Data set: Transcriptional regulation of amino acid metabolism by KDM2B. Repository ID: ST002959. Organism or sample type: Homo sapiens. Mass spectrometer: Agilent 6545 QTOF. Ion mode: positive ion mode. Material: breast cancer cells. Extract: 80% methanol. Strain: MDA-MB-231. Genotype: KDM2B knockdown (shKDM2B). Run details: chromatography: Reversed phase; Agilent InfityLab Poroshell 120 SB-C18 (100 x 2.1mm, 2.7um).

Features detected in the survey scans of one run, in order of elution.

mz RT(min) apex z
509.3735 18.07 9.1e5 1
589.5575 18.08 9.1e5 -
708.5954 18.08 8.5e5 -
553.4436 18.08 2.9e5 -
270.2783 18.08 2.6e5 -
914.8175 18.08 2.4e5 1
529.4651 18.08 2.0e5 -
258.2782 18.09 4.4e5 -
381.3722 18.09 1.7e5 -
678.2534 18.09 1.5e5 -
256.2263 18.10 5.0e5 -
599.5238 18.10 4.3e5 -
304.2474 18.10 1.6e5 -
669.5315 18.10 1.5e5 -
176.1429 18.10 1.5e5 -
225.2208 18.10 1.4e5 -
408.3672 18.12 7.2e5 -
86.0968 18.12 4.6e5 -
628.1931 18.12 4.0e5 1
410.3893 18.12 3.9e5 -
479.3915 18.12 3.6e5 -
504.4426 18.12 3.3e5 -
269.2468 18.12 2.7e5 -
630.5652 18.12 2.4e5 -
286.2734 18.12 2.3e5 -
751.5001 18.12 2.2e5 -
483.4143 18.12 1.9e5 -
556.5289 18.12 1.6e5 -
688.5599 18.12 1.5e5 -
452.3937 18.13 1.1e6 1
445.4253 18.13 7.8e5 -
862.7520 18.13 4.6e5 -
980.7945 18.13 3.8e5 -
532.4739 18.13 3.1e5 -
426.3826 18.13 2.2e5 -
112.1121 18.13 2.1e5 -
388.3672 18.13 1.6e5 -
438.4102 18.14 3.9e5 1
144.1379 18.14 2.2e5 -
216.1952 18.14 2.0e5 -
499.4717 18.14 1.7e5 -
628.4974 18.15 7.0e5 1
710.5961 18.15 2.1e5 -
94.0653 18.16 4.5e5 -
375.3278 18.16 1.6e5 -
694.5625 18.16 1.5e5 -
354.3359 18.17 7.5e5 1
680.4328 18.17 4.5e5 -
383.3982 18.17 3.5e5 -
637.4667 18.17 1.9e5 -
439.2024 18.17 1.8e5 -
561.4951 18.19 5.8e5 -
461.3618 18.19 3.4e5 -
590.5579 18.19 2.5e5 -
552.4841 18.19 2.0e5 -
318.1899 18.19 1.7e5 -
563.5059 18.20 6.3e5 -
364.2767 18.20 6.0e5 -
438.4393 18.20 4.7e5 -
513.4481 18.20 3.3e5 -
716.5512 18.20 2.5e5 -
645.5103 18.20 2.4e5 -
406.3029 18.20 2.2e5 -
290.1586 18.20 2.0e5 -
761.5856 18.20 2.0e5 -
297.1539 18.20 1.9e5 -
689.5725 18.20 1.9e5 -
685.5781 18.20 1.9e5 -
659.4794 18.20 1.8e5 -
213.1591 18.20 1.8e5 -
705.5851 18.20 1.7e5 -
951.8702 18.20 1.7e5 -
427.1165 18.20 1.6e5 -
681.9950 18.20 1.5e5 -
615.4537 18.21 2.1e5 2
239.1269 18.21 1.5e5 -
593.9424 18.21 1.4e5 -
707.6040 18.22 6.4e5 -
395.4047 18.22 2.8e5 -
577.5203 18.22 2.5e5 -
134.0351 18.22 2.3e5 -
169.1329 18.22 2.1e5 -
468.4668 18.22 2.1e5 -
637.9690 18.22 1.7e5 -
325.3094 18.22 1.4e5 -
341.3041 18.22 1.4e5 -
385.3481 18.23 5.6e5 -
483.3451 18.23 4.4e5 1
388.3415 18.23 2.4e5 -
681.5496 18.23 2.1e5 1
604.5499 18.23 1.9e5 -
483.4574 18.23 1.6e5 -
501.3777 18.23 1.4e5 -
205.1614 18.24 2.9e5 -
450.4474 18.24 1.8e5 -
399.3647 18.24 1.7e5 -
90.0916 18.24 1.6e5 -
256.2623 18.25 4.5e5 -
130.0496 18.25 3.6e5 -
593.4410 18.25 2.0e5 -
